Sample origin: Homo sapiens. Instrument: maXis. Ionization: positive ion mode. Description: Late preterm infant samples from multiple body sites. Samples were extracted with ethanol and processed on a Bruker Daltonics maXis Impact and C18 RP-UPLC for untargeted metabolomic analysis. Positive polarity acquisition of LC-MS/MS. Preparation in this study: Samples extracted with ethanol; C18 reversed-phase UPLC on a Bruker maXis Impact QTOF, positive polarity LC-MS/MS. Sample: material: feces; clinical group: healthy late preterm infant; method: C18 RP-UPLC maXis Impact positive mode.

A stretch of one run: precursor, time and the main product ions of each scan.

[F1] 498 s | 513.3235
309.283:4.7 | 511.369:13.5 | 513.323:100.0

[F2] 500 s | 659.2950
337.107:5.9 | 345.212:2.2 | 347.266:3.0 | 583.253:3.2 | 656.363:1.6 | 657.370:1.7 | 657.462:24.0 | 659.296:100.0

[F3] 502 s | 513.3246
133.104:5.7 | 511.168:6.0 | 511.349:8.3 | 513.325:100.0

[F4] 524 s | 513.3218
173.087:3.4 | 511.317:3.7 | 511.397:17.2 | 513.323:100.0

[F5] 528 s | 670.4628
99.082:1.5 | 115.073:1.2 | 117.091:1.9 | 175.132:1.5 | 331.214:1.6 | 389.255:2.1 | 505.338:2.4 | 621.423:1.2 | 667.406:1.3 | 667.466:2.1 | 667.519:4.7 | 668.438:1.4 | 668.520:2.0 | 670.461:100.0

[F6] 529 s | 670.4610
117.092:4.1 | 157.105:1.5 | 175.136:1.3 | 186.125:1.5 | 313.198:1.2 | 389.255:1.9 | 447.295:2.4 | 505.335:2.4 | 563.377:1.4 | 667.469:2.2 | 667.514:2.7 | 668.468:1.5 | 668.520:1.7 | 670.462:100.0

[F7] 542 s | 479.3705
183.100:4.4 | 184.950:2.2 | 337.102:1.8 | 439.236:2.3 | 476.384:2.0 | 477.317:4.2 | 477.352:7.3 | 479.371:100.0

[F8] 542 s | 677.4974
87.045:6.6 | 108.086:9.8 | 115.076:5.3 | 117.089:6.1 | 157.122:5.7 | 175.134:6.5 | 337.104:54.8 | 338.109:7.8 | 365.136:100.0 | 366.140:18.8 | 675.449:6.7 | 675.477:6.0

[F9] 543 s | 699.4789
117.091:3.4 | 157.103:1.7 | 175.132:2.8 | 184.074:5.5 | 186.126:3.3 | 331.208:2.6 | 389.246:2.7 | 447.293:2.8 | 505.332:2.4 | 563.377:3.4 | 621.417:1.7 | 679.456:2.4 | 697.479:1.8 | 699.478:100.0

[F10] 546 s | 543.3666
156.083:3.8 | 337.109:1.6 | 421.334:1.9 | 540.402:2.0 | 541.346:2.6 | 541.406:5.3 | 543.367:100.0

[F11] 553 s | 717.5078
117.092:100.0 | 157.120:20.3 | 175.133:73.4 | 186.125:22.9 | 233.173:31.6 | 313.198:24.6 | 331.209:26.2 | 371.239:22.3 | 389.250:77.5 | 447.292:83.4 | 505.336:51.6 | 563.379:53.6 | 621.417:45.4 | 679.461:35.6

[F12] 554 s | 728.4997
117.091:4.4 | 175.132:2.7 | 184.073:3.2 | 186.125:2.2 | 313.192:1.2 | 389.250:2.6 | 447.294:3.4 | 505.334:3.4 | 563.378:2.7 | 621.420:1.9 | 679.461:1.1 | 725.412:1.3 | 725.520:1.4 | 728.501:100.0

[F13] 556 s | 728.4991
117.091:3.5 | 175.133:2.3 | 184.073:4.7 | 186.123:1.6 | 233.173:1.7 | 337.104:13.7 | 338.108:2.0 | 389.250:3.2 | 447.294:4.2 | 505.334:3.1 | 563.372:3.4 | 621.424:2.3 | 679.467:1.8 | 728.499:100.0

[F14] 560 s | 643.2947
121.104:2.8 | 149.133:4.4 | 159.116:2.3 | 205.192:2.3 | 264.269:4.3 | 317.176:2.4 | 379.338:4.4 | 380.339:2.4 | 381.341:2.3 | 397.340:5.4 | 407.344:2.3 | 425.339:4.0 | 641.463:9.8 | 643.293:100.0

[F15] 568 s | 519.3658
211.095:4.7 | 225.109:100.0 | 226.113:9.0 | 517.384:6.9 | 519.368:11.5

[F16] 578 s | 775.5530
115.076:28.1 | 117.091:100.0 | 157.121:37.5 | 175.133:67.6 | 186.125:28.6 | 233.174:41.5 | 313.200:25.2 | 389.251:55.5 | 447.294:67.3 | 505.335:59.4 | 563.376:51.3 | 621.419:46.0 | 679.460:36.2 | 737.503:26.3

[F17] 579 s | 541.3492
95.085:3.2 | 109.099:3.1 | 283.277:3.1 | 538.415:3.1 | 539.431:13.2 | 541.349:100.0

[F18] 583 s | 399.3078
97.102:12.1 | 111.118:5.4 | 121.103:4.8 | 123.116:6.2 | 135.117:9.4 | 177.163:5.1 | 247.240:14.1 | 265.251:9.4 | 396.457:14.7 | 397.331:5.8 | 397.459:7.1 | 399.307:100.0

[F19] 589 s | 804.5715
115.076:45.5 | 117.091:100.0 | 157.122:58.0 | 175.133:81.9 | 186.123:31.1 | 233.175:32.4 | 389.251:69.3 | 447.291:67.1 | 505.335:75.9 | 506.336:30.0 | 563.375:61.4 | 621.417:65.4 | 679.460:62.3 | 737.499:41.1

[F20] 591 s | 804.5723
115.074:43.9 | 117.091:100.0 | 157.104:33.6 | 175.132:66.5 | 186.124:29.2 | 233.176:38.7 | 331.211:28.4 | 389.250:55.4 | 447.292:80.5 | 505.336:69.3 | 563.376:55.2 | 621.420:57.6 | 679.464:41.0 | 737.507:30.3

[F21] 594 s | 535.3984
225.111:45.4 | 226.113:4.6 | 239.125:41.5 | 240.130:6.5 | 282.280:8.3 | 336.805:3.8 | 363.786:4.3 | 381.797:6.4 | 426.798:4.7 | 489.811:3.1 | 532.369:7.2 | 533.380:7.2 | 533.418:6.4 | 535.398:100.0

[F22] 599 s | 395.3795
81.070:51.7 | 105.069:27.8 | 133.100:28.8 | 134.095:76.5 | 145.100:100.0 | 159.116:96.1 | 322.249:29.5 | 393.203:49.0

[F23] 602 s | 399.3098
150.091:9.1 | 163.075:3.9 | 399.307:100.0

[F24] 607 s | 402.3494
121.063:5.9 | 136.051:33.3 | 137.060:100.0 | 138.068:45.5 | 139.071:5.4 | 149.061:9.6 | 149.098:4.5 | 150.067:15.0 | 163.076:15.7 | 177.091:79.8 | 178.095:6.7 | 399.314:8.9 | 400.312:10.3 | 402.351:50.6

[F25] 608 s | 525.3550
217.145:1.4 | 243.104:0.8 | 481.511:1.0 | 522.560:13.5 | 523.430:0.9 | 523.565:7.1 | 525.355:100.0

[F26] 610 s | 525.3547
109.103:0.6 | 243.100:1.6 | 403.322:0.9 | 522.562:10.4 | 523.269:0.5 | 523.408:0.6 | 523.566:4.8 | 525.354:100.0

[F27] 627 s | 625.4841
423.363:23.1 | 424.367:8.5 | 477.990:4.3 | 540.004:11.7 | 558.017:4.2 | 622.029:100.0 | 623.031:26.7

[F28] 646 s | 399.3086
97.103:5.3 | 115.965:6.6 | 130.157:3.8 | 149.062:5.0 | 396.422:18.6 | 397.428:11.2 | 399.308:100.0

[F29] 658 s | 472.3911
121.064:4.6 | 136.088:4.1 | 164.083:38.5 | 165.091:82.0 | 166.095:10.1 | 180.991:4.1 | 205.121:15.1 | 207.099:5.2 | 430.381:100.0 | 431.386:26.0

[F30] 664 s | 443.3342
93.070:4.8 | 179.068:10.4 | 259.031:10.6 | 389.167:10.5 | 443.336:100.0

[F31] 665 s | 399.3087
147.116:6.2 | 203.020:4.2 | 396.418:41.2 | 397.422:19.6 | 399.308:100.0

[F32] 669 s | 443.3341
95.085:5.3 | 179.070:10.8 | 259.030:4.8 | 315.102:5.6 | 333.107:6.8 | 389.170:9.0 | 443.335:100.0

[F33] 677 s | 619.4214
189.006:20.9 | 203.020:17.0 | 225.040:17.0 | 239.059:17.3 | 321.242:27.5 | 335.152:18.5 | 337.167:100.0 | 338.167:21.5 | 339.163:37.0 | 475.995:16.5 | 477.989:36.9 | 540.005:97.3 | 558.016:18.7 | 617.514:67.1

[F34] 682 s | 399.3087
352.680:14.1 | 353.180:5.9 | 399.308:100.0

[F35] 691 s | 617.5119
283.272:1.8 | 415.971:2.0 | 455.977:1.6 | 475.990:2.7 | 477.939:1.9 | 477.989:5.1 | 540.007:13.7 | 558.012:2.9 | 617.511:100.0

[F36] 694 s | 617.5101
351.956:2.2 | 393.966:3.9 | 395.962:3.8 | 413.977:3.6 | 414.967:2.2 | 415.971:4.3 | 455.985:4.9 | 475.990:4.8 | 477.987:5.9 | 540.005:19.9 | 558.016:5.6 | 617.512:100.0

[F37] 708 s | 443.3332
115.965:5.2 | 259.034:7.4 | 315.098:10.7 | 389.167:7.2 | 441.319:5.3 | 443.334:100.0

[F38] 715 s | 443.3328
333.110:5.7 | 389.169:7.2 | 441.320:5.8 | 443.334:100.0

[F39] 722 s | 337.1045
139.106:5.5 | 161.011:6.1 | 335.183:13.5 | 337.105:100.0

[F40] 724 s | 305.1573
252.906:5.4 | 303.136:10.3 | 305.158:100.0

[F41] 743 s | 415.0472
105.034:31.7 | 149.059:100.0 | 150.063:10.1 | 150.984:15.2 | 194.974:4.1 | 195.011:10.6 | 212.984:13.6 | 239.001:17.0 | 265.016:4.0 | 283.024:23.5 | 284.030:4.1

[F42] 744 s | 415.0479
105.034:30.3 | 149.059:100.0 | 150.062:9.1 | 150.984:8.2 | 168.995:8.0 | 195.013:9.6 | 212.984:14.6 | 230.996:4.7 | 239.000:23.2 | 257.009:4.6 | 265.013:6.3 | 283.025:26.0

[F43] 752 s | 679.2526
337.105:52.8 | 338.108:13.1 | 365.137:100.0 | 366.140:22.4
